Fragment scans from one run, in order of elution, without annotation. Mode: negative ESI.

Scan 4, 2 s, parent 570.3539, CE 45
50.2889	16
58.1813	19
59.5414	20
91.4857	100
96.7367	24
98.6268	19
159.6135	24
197.5324	23
206.0202	22
260.9055	21
278.3199	22

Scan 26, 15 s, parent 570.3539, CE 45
58.4423	17
64.9813	17
91.4845	100
147.5367	22
238.5882	21
342.1165	22
399.2300	20

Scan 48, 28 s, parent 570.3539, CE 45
68.9943	83
78.9574	8
92.9267	100
94.9237	62
96.9208	15
97.9750	6
100.9843	6
102.9554	15
104.9526	6
112.9845	73
124.0061	31

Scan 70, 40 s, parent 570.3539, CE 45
68.9943	100
78.9577	29
89.0229	47
90.9221	20
112.9842	72
150.1859	25

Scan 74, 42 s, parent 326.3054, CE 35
59.0125	44
68.9941	51
71.0124	65
89.0229	84
96.9681	54
101.8598	50
112.9844	84
115.0200	60
134.0591	100
145.0971	72
168.0267	65
169.2027	49
183.0117	60
192.8325	53
272.0425	47

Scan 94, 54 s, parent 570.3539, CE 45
68.9945	7
78.9577	61
96.9680	16
112.9842	6
145.0974	6
152.9949	82
187.9769	4
241.0120	27
255.2333	100

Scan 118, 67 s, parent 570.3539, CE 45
78.9576	100
152.9948	75
239.2379	36
241.0132	26
255.2335	86
492.8729	21

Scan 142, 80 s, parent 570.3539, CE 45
53.0649	20
78.9575	100
79.0435	22
89.0229	29
104.9178	26
134.0267	26
138.0508	25
242.2597	24
283.2661	37
284.2685	44

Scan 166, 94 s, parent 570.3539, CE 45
61.9868	5
78.9576	52
152.9952	12
168.0415	7
224.0687	8
239.2378	5
283.2644	64
284.2678	100
285.2711	24

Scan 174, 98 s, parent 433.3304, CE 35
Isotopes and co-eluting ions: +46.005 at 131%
53.9390	48
61.9867	45
78.9576	87
110.9836	65
126.1073	55
152.9952	75
318.2307	51
345.3142	51
415.3215	100
433.3300	77

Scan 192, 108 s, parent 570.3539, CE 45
61.9871	31
78.9576	57
283.2634	85
284.2677	100

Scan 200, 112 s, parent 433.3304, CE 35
57.0680	74
62.9036	69
102.0682	85
157.9225	100
250.8842	87
307.0481	87
335.1981	96
392.1894	89

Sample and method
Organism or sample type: Homo sapiens
Mass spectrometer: Thermo LTQ XL
Study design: Lipidomic profiling of lung tissue from non-small cell lung cancer patients (adenocarcinoma and squamous cell carcinoma) to find discriminant lipids. Tumor tissue was compared with paired adjacent and distant normal tissue, with discovery and validation sets.
Preparation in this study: Tissue homogenized in 80% methanol, then dichloromethane/methanol (3:1) for lipids; dried extract. UPLC on C18 (50 x 2.1 mm, 1.7 um) with HRMS on Thermo LTQ XL, positive and negative modes.
Material: lung tissue
This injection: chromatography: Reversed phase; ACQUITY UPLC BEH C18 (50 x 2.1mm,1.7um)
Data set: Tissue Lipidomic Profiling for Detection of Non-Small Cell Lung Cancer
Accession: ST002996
